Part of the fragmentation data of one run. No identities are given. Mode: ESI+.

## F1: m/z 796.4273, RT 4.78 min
peak_mz | INTENSITY
----- | -----
337.249 | 119
413.273 | 59
462.266 | 999
463.268 | 396
464.276 | 217
465.297 | 80
480.285 | 613
481.277 | 135
482.257 | 84
498.285 | 439
498.342 | 54
499.285 | 245
500.301 | 74
516.299 | 344
517.298 | 183
520.283 | 61
533.339 | 147
534.340 | 78
538.282 | 899
539.289 | 218
540.276 | 131
551.208 | 77

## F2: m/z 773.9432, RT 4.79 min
peak_mz | INTENSITY
----- | -----
319.245 | 31
337.250 | 130
462.265 | 999
463.268 | 369
464.267 | 148
465.271 | 27
480.276 | 767
481.280 | 268
482.273 | 57
498.287 | 699
499.290 | 184
500.289 | 67
516.297 | 439
517.303 | 100
518.292 | 43
538.280 | 84

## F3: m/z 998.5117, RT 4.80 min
peak_mz | INTENSITY
----- | -----
276.127 | 30
289.188 | 25
307.186 | 33
337.248 | 154
338.261 | 27
462.265 | 999
463.267 | 254
464.282 | 431
465.284 | 108
466.283 | 37
478.267 | 25
480.277 | 822
481.279 | 228
482.293 | 108
483.291 | 39
484.288 | 26
498.285 | 446
499.286 | 151
500.289 | 63
516.295 | 165
517.302 | 45
538.275 | 30

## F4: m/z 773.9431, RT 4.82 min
peak_mz | INTENSITY
----- | -----
337.254 | 95
338.264 | 45
460.239 | 23
462.264 | 999
463.264 | 255
464.270 | 122
465.283 | 34
480.276 | 626
481.211 | 23
481.278 | 253
482.267 | 60
498.285 | 602
499.287 | 227
500.291 | 76
516.295 | 481
517.299 | 82
518.299 | 49
522.284 | 41
533.340 | 26
538.280 | 114
539.283 | 36

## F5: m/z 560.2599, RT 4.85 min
peak_mz | INTENSITY
----- | -----
193.159 | 66
194.047 | 47
215.138 | 45
229.108 | 49
229.158 | 46
244.025 | 46
255.209 | 57
286.126 | 47
294.094 | 45
303.213 | 47
337.260 | 47
369.152 | 50
414.258 | 60
429.321 | 46
486.249 | 83
520.188 | 57
536.232 | 63
542.186 | 47
551.197 | 92
554.242 | 150
558.240 | 63
560.262 | 999

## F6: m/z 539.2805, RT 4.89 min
peak_mz | INTENSITY
----- | -----
148.004 | 999
148.062 | 54
209.131 | 65
227.141 | 58
319.243 | 112
337.253 | 103
338.251 | 62
359.233 | 64
360.233 | 60
377.246 | 50
395.253 | 187
396.252 | 62
413.265 | 235
414.271 | 60
484.249 | 284
484.304 | 68
485.244 | 143
486.257 | 60
502.261 | 173
503.272 | 62
520.255 | 52
521.269 | 51

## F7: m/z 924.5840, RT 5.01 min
peak_mz | INTENSITY
----- | -----
159.088 | 36
204.092 | 32
303.143 | 33
355.260 | 34
462.266 | 426
463.278 | 65
464.272 | 75
473.232 | 30
480.273 | 259
481.269 | 78
482.281 | 34
498.284 | 195
499.285 | 80
502.257 | 31
516.298 | 129
518.256 | 30
519.255 | 53
520.272 | 55
560.265 | 32
737.810 | 29
922.008 | 999
923.018 | 268

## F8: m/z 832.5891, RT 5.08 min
peak_mz | INTENSITY
----- | -----
245.152 | 33
271.170 | 62
335.235 | 152
336.237 | 49
353.246 | 924
354.250 | 251
355.255 | 80
371.256 | 438
372.259 | 126
373.270 | 99
389.267 | 999
390.271 | 307
391.275 | 64
407.277 | 130
408.282 | 31
424.304 | 657
425.307 | 211
426.311 | 36
429.259 | 702
430.262 | 125
447.270 | 201
448.274 | 46

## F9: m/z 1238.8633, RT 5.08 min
peak_mz | INTENSITY
----- | -----
353.245 | 58
371.257 | 24
389.267 | 122
390.272 | 36
407.277 | 39
424.303 | 999
425.307 | 251
426.311 | 52
429.259 | 74
447.272 | 23
813.550 | 286
814.556 | 151
815.558 | 58
830.576 | 282
831.581 | 156
832.580 | 52
835.532 | 225
836.534 | 79

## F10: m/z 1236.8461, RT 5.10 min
peak_mz | INTENSITY
----- | -----
353.247 | 51
371.256 | 23
389.267 | 137
390.267 | 32
407.279 | 62
424.304 | 999
425.307 | 285
426.312 | 35
429.262 | 37
813.551 | 265
814.552 | 120
815.559 | 51
830.577 | 237
831.581 | 118
832.584 | 40
835.529 | 80

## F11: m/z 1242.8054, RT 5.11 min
peak_mz | INTENSITY
----- | -----
353.246 | 44
389.264 | 147
390.272 | 100
407.271 | 66
424.304 | 502
425.304 | 358
426.308 | 97
429.260 | 840
430.261 | 228
431.247 | 28
431.282 | 42
447.270 | 180
448.269 | 89
813.549 | 67
814.551 | 112
815.572 | 67
830.620 | 32
831.589 | 62
835.534 | 999
836.532 | 474
837.543 | 178
838.547 | 59

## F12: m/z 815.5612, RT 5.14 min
peak_mz | INTENSITY
----- | -----
159.114 | 44
207.138 | 25
213.162 | 24
245.151 | 23
271.164 | 30
335.234 | 44
337.250 | 135
338.252 | 32
343.261 | 37
353.246 | 222
354.247 | 46
355.261 | 945
356.263 | 201
371.257 | 88
372.260 | 28
373.271 | 999
374.276 | 238
389.266 | 81
390.268 | 24
391.282 | 486
392.288 | 86

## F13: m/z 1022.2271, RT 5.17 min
peak_mz | INTENSITY
----- | -----
355.261 | 150
356.259 | 27
373.272 | 632
374.273 | 160
375.275 | 28
391.282 | 999
392.288 | 294
393.290 | 60
394.293 | 20
799.562 | 43
817.581 | 368
818.582 | 203
819.570 | 60
820.595 | 23

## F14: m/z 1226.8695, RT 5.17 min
peak_mz | INTENSITY
----- | -----
159.126 | 28
353.248 | 44
355.262 | 96
373.270 | 479
374.271 | 96
375.278 | 25
389.265 | 70
391.282 | 585
392.283 | 152
393.305 | 27
407.267 | 45
797.587 | 30
799.574 | 71
800.573 | 46
815.568 | 148
816.573 | 106
817.461 | 38
817.584 | 999
818.588 | 490
819.588 | 150
820.583 | 27
839.576 | 28

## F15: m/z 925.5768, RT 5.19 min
peak_mz | INTENSITY
----- | -----
86.098 | 122
120.084 | 72
431.265 | 69
462.267 | 293
463.247 | 413
464.255 | 139
465.288 | 111
480.277 | 412
481.221 | 57
481.276 | 162
482.264 | 82
483.266 | 104
498.283 | 262
499.293 | 57
500.308 | 71
517.289 | 88
520.265 | 92
522.271 | 64
538.271 | 57
922.015 | 999
923.014 | 467
924.010 | 95

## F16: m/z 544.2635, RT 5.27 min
peak_mz | INTENSITY
----- | -----
85.029 | 63
95.092 | 55
99.083 | 53
111.113 | 47
119.004 | 48
123.116 | 49
147.122 | 54
213.163 | 58
260.169 | 55
280.258 | 52
301.212 | 54
412.147 | 50
414.319 | 66
475.274 | 57
476.284 | 47
542.249 | 177
544.267 | 999

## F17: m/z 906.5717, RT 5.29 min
peak_mz | INTENSITY
----- | -----
84.049 | 32
191.144 | 29
208.064 | 40
229.161 | 30
244.089 | 29
284.193 | 38
296.115 | 38
316.153 | 32
339.255 | 43
340.278 | 35
440.209 | 40
462.266 | 58
463.268 | 38
464.279 | 999
465.280 | 325
466.279 | 88
480.270 | 60
482.297 | 251
498.274 | 40
500.304 | 49
501.304 | 80
544.264 | 37

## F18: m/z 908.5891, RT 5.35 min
peak_mz | INTENSITY
----- | -----
339.276 | 24
355.267 | 20
373.274 | 39
462.261 | 31
464.281 | 999
465.282 | 264
466.281 | 65
467.279 | 21
480.280 | 39
482.293 | 277
483.301 | 89
484.297 | 31
498.291 | 26
500.298 | 304
501.309 | 87

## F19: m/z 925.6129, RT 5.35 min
peak_mz | INTENSITY
----- | -----
373.270 | 97
401.304 | 50
462.263 | 88
463.256 | 84
464.281 | 999
465.284 | 150
466.284 | 101
480.280 | 66
481.254 | 83
482.290 | 453
483.295 | 187
484.305 | 48
498.287 | 109
500.303 | 482
501.309 | 158
517.318 | 101
518.340 | 52
520.267 | 63
522.285 | 399
922.011 | 589
923.012 | 165
924.028 | 55

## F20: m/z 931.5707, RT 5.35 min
peak_mz | INTENSITY
----- | -----
120.083 | 28
136.075 | 52
355.263 | 36
397.261 | 42
464.278 | 74
465.249 | 32
465.281 | 56
466.286 | 30
467.288 | 27
482.280 | 36
484.291 | 52
486.271 | 40
502.301 | 59
504.277 | 185
505.278 | 86
520.259 | 59
521.269 | 36
522.284 | 999
523.288 | 274
524.286 | 64
526.372 | 33
931.563 | 29

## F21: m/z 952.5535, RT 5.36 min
peak_mz | INTENSITY
----- | -----
132.100 | 96
148.007 | 43
183.151 | 41
244.071 | 48
355.261 | 90
373.270 | 117
431.267 | 41
432.279 | 52
464.286 | 110
466.293 | 57
522.285 | 118
523.298 | 98
524.289 | 79
526.252 | 120
538.266 | 41
540.380 | 45
542.254 | 58
542.332 | 41
543.277 | 42
544.267 | 999
545.271 | 251
546.268 | 122

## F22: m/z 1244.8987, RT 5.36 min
peak_mz | INTENSITY
----- | -----
426.319 | 161
427.321 | 54
817.582 | 520
818.586 | 283
819.590 | 81
820.595 | 21
834.608 | 999
835.612 | 537
836.614 | 191
837.620 | 41
839.562 | 192
840.566 | 70

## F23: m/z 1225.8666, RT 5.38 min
peak_mz | INTENSITY
----- | -----
355.261 | 105
356.265 | 30
373.271 | 426
374.275 | 107
391.282 | 61
781.560 | 32
799.571 | 140
800.576 | 79
801.580 | 23
817.582 | 999
818.586 | 700
819.589 | 200
820.591 | 29

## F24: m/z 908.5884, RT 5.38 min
peak_mz | INTENSITY
----- | -----
373.276 | 22
464.280 | 999
465.285 | 309
466.280 | 64
480.273 | 25
482.291 | 315
483.297 | 105
484.293 | 28
500.301 | 354
501.303 | 106
502.301 | 26

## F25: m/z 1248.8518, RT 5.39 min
peak_mz | INTENSITY
----- | -----
355.262 | 27
373.272 | 82
374.275 | 47
426.319 | 279
427.322 | 263
428.325 | 83
431.275 | 346
432.278 | 84
449.286 | 20
817.581 | 139
818.585 | 370
819.588 | 298
820.591 | 110
821.595 | 30
834.609 | 57
835.611 | 158
836.613 | 142
837.617 | 51
839.563 | 999
840.567 | 610
841.570 | 176
842.571 | 36

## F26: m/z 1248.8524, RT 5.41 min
peak_mz | INTENSITY
----- | -----
355.261 | 20
373.271 | 64
374.274 | 39
426.319 | 226
427.322 | 203
428.325 | 77
431.274 | 280
432.278 | 73
817.581 | 145
818.584 | 336
819.588 | 272
820.590 | 100
834.606 | 56
835.610 | 180
836.613 | 151
837.617 | 57
839.563 | 999
840.567 | 549
841.569 | 160
842.571 | 32

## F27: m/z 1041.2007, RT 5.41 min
peak_mz | INTENSITY
----- | -----
355.256 | 288
373.269 | 427
374.275 | 70
391.294 | 75
632.410 | 424
632.913 | 310
633.417 | 72
799.572 | 95
801.589 | 74
817.584 | 999
818.581 | 415
819.585 | 105
820.584 | 82
836.553 | 183
837.049 | 205
837.570 | 223
838.067 | 274
838.555 | 68
839.058 | 85
855.527 | 754
856.529 | 410
857.535 | 220

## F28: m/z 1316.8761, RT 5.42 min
peak_mz | INTENSITY
----- | -----
464.282 | 94
482.292 | 155
483.298 | 60
498.285 | 27
500.303 | 999
501.304 | 258
502.304 | 83
503.303 | 21
908.592 | 338
909.593 | 182
910.597 | 47

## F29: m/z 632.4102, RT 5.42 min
peak_mz | INTENSITY
----- | -----
225.072 | 20
245.152 | 54
319.240 | 25
337.252 | 44
338.252 | 20
355.260 | 999
356.264 | 206
357.268 | 34
373.212 | 30
373.270 | 543
374.274 | 46
389.264 | 23
431.277 | 72
432.275 | 49
447.238 | 96
465.254 | 98
483.275 | 27

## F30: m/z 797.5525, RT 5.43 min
peak_mz | INTENSITY
----- | -----
120.087 | 26
245.157 | 24
319.243 | 36
337.251 | 72
353.238 | 33
355.261 | 999
356.267 | 174
371.254 | 24
373.270 | 478
374.274 | 157
385.263 | 24
389.266 | 52
392.283 | 21

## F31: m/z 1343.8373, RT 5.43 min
peak_mz | INTENSITY
----- | -----
147.114 | 23
339.235 | 21
355.262 | 26
373.263 | 37
431.276 | 88
432.277 | 27
464.284 | 35
480.265 | 21
522.282 | 177
523.292 | 109
524.287 | 57
530.249 | 27
817.586 | 35
839.415 | 23
839.565 | 999
840.568 | 743
841.573 | 131
842.594 | 33
930.577 | 69
931.584 | 85
932.560 | 54
933.590 | 43

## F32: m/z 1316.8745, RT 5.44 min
peak_mz | INTENSITY
----- | -----
462.268 | 20
464.278 | 99
465.284 | 36
482.286 | 157
483.299 | 40
484.289 | 25
500.301 | 999
501.306 | 360
502.305 | 71
906.575 | 20
908.593 | 457
909.595 | 207
910.585 | 97

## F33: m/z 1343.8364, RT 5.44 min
peak_mz | INTENSITY
----- | -----
355.261 | 27
373.278 | 24
431.272 | 64
432.282 | 37
464.288 | 25
500.306 | 25
522.282 | 162
523.281 | 66
524.238 | 25
524.284 | 34
574.309 | 29
839.453 | 22
839.563 | 999
840.566 | 499
841.573 | 120
842.571 | 30
930.569 | 67
931.575 | 90
932.572 | 65
933.585 | 29
1247.845 | 26
1286.122 | 22

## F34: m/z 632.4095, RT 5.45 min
peak_mz | INTENSITY
----- | -----
81.070 | 39
177.084 | 50
227.162 | 38
228.184 | 41
337.244 | 87
348.046 | 39
355.070 | 39
355.262 | 999
356.262 | 167
357.277 | 42
373.271 | 248
374.278 | 58
375.296 | 42
401.758 | 45
431.276 | 174
432.280 | 38
449.291 | 50
465.252 | 240
467.253 | 50
483.253 | 39
484.262 | 44
623.404 | 47

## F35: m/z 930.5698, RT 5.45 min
peak_mz | INTENSITY
----- | -----
355.260 | 58
397.255 | 42
431.273 | 27
431.313 | 65
436.245 | 31
464.277 | 32
465.280 | 89
466.279 | 35
482.299 | 30
483.290 | 52
484.296 | 37
486.266 | 35
487.264 | 36
500.296 | 33
501.307 | 60
504.272 | 175
505.277 | 57
508.369 | 34
520.267 | 28
522.284 | 999
523.289 | 336
524.290 | 144

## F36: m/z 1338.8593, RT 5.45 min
peak_mz | INTENSITY
----- | -----
373.262 | 72
431.282 | 62
464.298 | 66
482.295 | 66
500.307 | 174
501.307 | 139
504.267 | 73
517.336 | 75
520.277 | 102
522.285 | 999
523.291 | 237
524.286 | 87
817.575 | 89
839.564 | 682
840.578 | 70
909.603 | 132
930.575 | 597
931.582 | 168
932.604 | 100
933.560 | 75
1287.198 | 84
1289.229 | 98

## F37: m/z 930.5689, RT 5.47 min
peak_mz | INTENSITY
----- | -----
86.103 | 32
159.091 | 28
204.082 | 39
355.266 | 51
397.265 | 70
464.282 | 59
465.274 | 70
484.274 | 39
485.301 | 36
486.249 | 60
501.301 | 32
504.277 | 203
505.274 | 105
519.326 | 32
521.238 | 29
522.222 | 29
522.283 | 999
523.229 | 36
523.283 | 505
524.288 | 94
575.334 | 31
718.844 | 30

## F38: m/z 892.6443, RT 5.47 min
peak_mz | INTENSITY
----- | -----
355.265 | 174
373.268 | 270
374.271 | 169
413.305 | 395
414.311 | 112
426.324 | 80
431.274 | 344
431.316 | 999
432.290 | 107
432.318 | 165
449.325 | 176
464.282 | 869
465.291 | 207
466.280 | 91
482.289 | 98
482.339 | 128
483.295 | 173
484.359 | 971
485.363 | 314
500.299 | 207
501.305 | 82
839.575 | 96

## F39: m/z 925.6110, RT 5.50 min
peak_mz | INTENSITY
----- | -----
110.070 | 48
136.076 | 75
201.145 | 57
228.139 | 51
431.273 | 69
462.260 | 53
464.282 | 309
465.284 | 83
481.288 | 47
482.290 | 183
483.300 | 51
500.304 | 261
501.301 | 129
503.299 | 45
516.318 | 44
517.330 | 53
522.279 | 210
544.275 | 51
922.016 | 999
923.011 | 420
923.114 | 45
924.006 | 97

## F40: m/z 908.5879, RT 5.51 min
peak_mz | INTENSITY
----- | -----
110.067 | 53
120.079 | 86
136.075 | 75
183.152 | 57
187.146 | 46
243.135 | 47
256.125 | 48
314.149 | 52
315.140 | 51
409.250 | 62
431.276 | 48
464.283 | 999
465.284 | 280
466.274 | 91
467.277 | 64
482.293 | 342
500.258 | 53
500.304 | 281
501.298 | 110
502.298 | 62
504.311 | 60
737.372 | 57

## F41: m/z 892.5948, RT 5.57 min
peak_mz | INTENSITY
----- | -----
126.020 | 36
129.101 | 31
132.082 | 34
157.133 | 36
215.179 | 40
226.123 | 34
302.131 | 32
357.271 | 87
409.257 | 34
415.283 | 44
443.212 | 32
464.279 | 999
465.287 | 330
466.266 | 81
480.269 | 42
482.291 | 175
483.292 | 85
484.288 | 37
500.257 | 45
500.298 | 225
501.304 | 44
502.307 | 56

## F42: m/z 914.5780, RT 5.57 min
peak_mz | INTENSITY
----- | -----
122.107 | 61
141.067 | 61
173.126 | 64
213.086 | 50
357.272 | 133
358.280 | 70
397.267 | 150
404.161 | 48
441.343 | 48
449.256 | 77
464.277 | 63
465.262 | 58
479.261 | 53
482.292 | 73
485.302 | 51
486.264 | 100
501.303 | 73
504.278 | 220
505.287 | 86
522.285 | 999
523.289 | 303
524.279 | 92

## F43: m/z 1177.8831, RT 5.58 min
peak_mz | INTENSITY
----- | -----
135.116 | 21
357.277 | 999
358.280 | 294
375.287 | 157
545.265 | 25
785.593 | 26

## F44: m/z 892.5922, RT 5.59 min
peak_mz | INTENSITY
----- | -----
120.078 | 41
169.126 | 32
181.047 | 32
255.205 | 30
297.121 | 31
317.203 | 33
339.269 | 32
357.276 | 93
415.279 | 55
447.251 | 38
462.264 | 37
464.280 | 999
465.281 | 217
466.285 | 62
467.286 | 39
482.286 | 214
483.299 | 66
484.296 | 48
500.300 | 190
501.306 | 52
503.339 | 42
598.276 | 34

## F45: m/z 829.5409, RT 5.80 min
peak_mz | INTENSITY
----- | -----
102.054 | 59
132.074 | 65
133.058 | 49
136.077 | 56
183.145 | 58
207.121 | 50
244.140 | 55
245.220 | 48
259.170 | 83
270.154 | 60
369.180 | 55
379.321 | 49
385.262 | 70
386.259 | 60
403.289 | 133
409.253 | 999
410.169 | 55
410.255 | 280
411.245 | 50
445.291 | 60
454.219 | 49
809.794 | 55

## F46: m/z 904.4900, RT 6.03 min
peak_mz | INTENSITY
----- | -----
104.107 | 184
431.216 | 159
432.216 | 27
437.194 | 39
490.289 | 999
491.290 | 204
492.289 | 48

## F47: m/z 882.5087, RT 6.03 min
peak_mz | INTENSITY
----- | -----
104.108 | 85
184.072 | 187
437.190 | 51
450.297 | 43
468.307 | 999
469.310 | 225
470.314 | 55
490.287 | 30

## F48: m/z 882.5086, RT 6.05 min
peak_mz | INTENSITY
----- | -----
101.072 | 38
104.108 | 152
113.060 | 39
136.078 | 39
155.010 | 36
184.041 | 36
184.072 | 235
355.177 | 33
383.198 | 37
415.205 | 38
431.219 | 43
437.192 | 188
438.211 | 56
450.282 | 42
466.273 | 40
468.223 | 39
468.307 | 999
469.313 | 346
470.317 | 73
490.245 | 36
490.286 | 99
519.219 | 42

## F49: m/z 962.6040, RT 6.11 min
peak_mz | INTENSITY
----- | -----
104.108 | 180
169.127 | 20
175.037 | 27
178.079 | 20
184.072 | 33
194.131 | 22
357.238 | 22
357.271 | 21
387.301 | 26
454.326 | 21
476.312 | 22
481.225 | 95
482.238 | 42
506.332 | 51
532.256 | 20
540.046 | 24
540.305 | 999
541.255 | 32
541.308 | 421
542.314 | 156

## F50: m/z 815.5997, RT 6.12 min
peak_mz | INTENSITY
----- | -----
319.240 | 30
337.250 | 80
338.257 | 24
357.278 | 65
369.277 | 999
370.281 | 233
371.285 | 43
387.287 | 732
388.291 | 182
389.294 | 30
405.297 | 51

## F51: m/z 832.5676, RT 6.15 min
peak_mz | INTENSITY
----- | -----
238.251 | 129
256.260 | 62
257.266 | 38
357.277 | 37
369.274 | 373
370.279 | 82
387.287 | 557
388.289 | 192
392.250 | 113
393.258 | 35
405.295 | 100
407.238 | 149
408.242 | 64
410.263 | 999
411.268 | 242
423.309 | 42
437.189 | 73
440.333 | 136
441.334 | 57
443.273 | 44
445.280 | 41
476.301 | 47

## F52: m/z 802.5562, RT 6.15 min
peak_mz | INTENSITY
----- | -----
155.012 | 47
198.056 | 23
238.253 | 195
239.252 | 72
256.261 | 140
257.266 | 26
336.228 | 37
357.277 | 249
358.279 | 35
367.227 | 35
375.289 | 22
379.181 | 22
392.250 | 103
407.246 | 31
410.264 | 999
411.267 | 255
412.274 | 45
415.276 | 29

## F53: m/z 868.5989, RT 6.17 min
peak_mz | INTENSITY
----- | -----
104.108 | 146
415.218 | 171
416.222 | 24
417.235 | 64
445.292 | 24
452.303 | 54
474.292 | 999
475.296 | 276
476.308 | 297
477.310 | 72

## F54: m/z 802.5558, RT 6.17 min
peak_mz | INTENSITY
----- | -----
215.177 | 31
238.249 | 113
256.265 | 107
339.260 | 40
357.277 | 598
358.279 | 161
359.277 | 80
367.225 | 59
375.290 | 82
392.253 | 81
393.256 | 66
407.230 | 42
410.263 | 999
410.324 | 70
411.265 | 221
411.328 | 33
412.273 | 37
415.218 | 55
415.281 | 171
433.286 | 37
474.294 | 71
516.300 | 30

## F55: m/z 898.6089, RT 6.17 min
peak_mz | INTENSITY
----- | -----
104.107 | 155
184.075 | 47
415.220 | 116
416.217 | 51
417.236 | 31
452.313 | 327
453.307 | 21
457.231 | 50
474.292 | 999
475.298 | 249
476.305 | 163
477.311 | 53
494.320 | 236
495.316 | 24
504.296 | 22
506.302 | 58
516.303 | 131
517.304 | 23

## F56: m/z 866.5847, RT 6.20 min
peak_mz | INTENSITY
----- | -----
104.108 | 118
357.277 | 25
415.219 | 187
416.218 | 33
474.293 | 999
475.298 | 209
476.306 | 143
477.313 | 31
494.321 | 40

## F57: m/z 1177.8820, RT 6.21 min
peak_mz | INTENSITY
----- | -----
339.265 | 43
357.278 | 999
358.281 | 265
359.284 | 31
375.288 | 459
376.292 | 160
377.294 | 28
393.299 | 69
767.584 | 87
768.588 | 38
785.592 | 846
786.596 | 453
787.599 | 127

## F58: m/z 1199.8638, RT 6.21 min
peak_mz | INTENSITY
----- | -----
410.323 | 23
415.280 | 999
416.284 | 289
417.286 | 34
433.291 | 179
434.297 | 40
807.573 | 879
808.578 | 429
809.578 | 108

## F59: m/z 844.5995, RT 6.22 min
peak_mz | INTENSITY
----- | -----
104.106 | 71
311.256 | 45
393.236 | 28
434.263 | 30
452.312 | 999
453.315 | 275
454.324 | 155
455.334 | 23
474.291 | 26

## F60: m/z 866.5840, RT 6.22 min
peak_mz | INTENSITY
----- | -----
104.108 | 94
105.113 | 29
337.269 | 100
357.274 | 63
358.284 | 38
387.276 | 21
415.217 | 99
416.226 | 38
417.243 | 73
473.246 | 57
474.294 | 999
475.297 | 198
476.309 | 193
477.321 | 25
494.317 | 39
516.307 | 25

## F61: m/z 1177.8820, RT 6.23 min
peak_mz | INTENSITY
----- | -----
104.106 | 27
195.135 | 22
339.264 | 39
340.273 | 25
357.276 | 999
358.280 | 328
359.283 | 56
375.288 | 538
376.285 | 102
393.305 | 82
394.252 | 26
394.300 | 22
476.307 | 24
516.308 | 53
767.566 | 37
768.569 | 48
785.595 | 534
786.599 | 217
787.602 | 98

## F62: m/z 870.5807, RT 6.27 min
peak_mz | INTENSITY
----- | -----
104.100 | 47
184.070 | 73
242.152 | 30
337.272 | 999
338.272 | 158
361.264 | 90
443.142 | 35
443.241 | 43
452.319 | 46
474.295 | 55
476.306 | 93
478.290 | 231
479.296 | 40
480.300 | 38
480.347 | 90
481.344 | 34
482.322 | 112
500.251 | 43
502.285 | 61
502.325 | 83
504.303 | 121
543.313 | 60

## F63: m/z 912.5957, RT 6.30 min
peak_mz | INTENSITY
----- | -----
104.107 | 29
146.981 | 62
184.072 | 495
185.079 | 22
337.274 | 43
480.338 | 23
482.320 | 40
483.246 | 209
484.250 | 69
516.300 | 20
520.339 | 404
521.338 | 116
522.345 | 30
524.271 | 31
542.320 | 999
543.324 | 266
544.319 | 47

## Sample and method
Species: Mus musculus
MS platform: maXis 4G
Study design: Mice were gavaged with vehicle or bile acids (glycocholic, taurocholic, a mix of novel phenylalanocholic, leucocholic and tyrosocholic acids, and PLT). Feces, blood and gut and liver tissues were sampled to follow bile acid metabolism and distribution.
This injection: material: stomach; extract: methanol-water (7:3); treatment: vehicle
Study: Bile acids gavage experiment
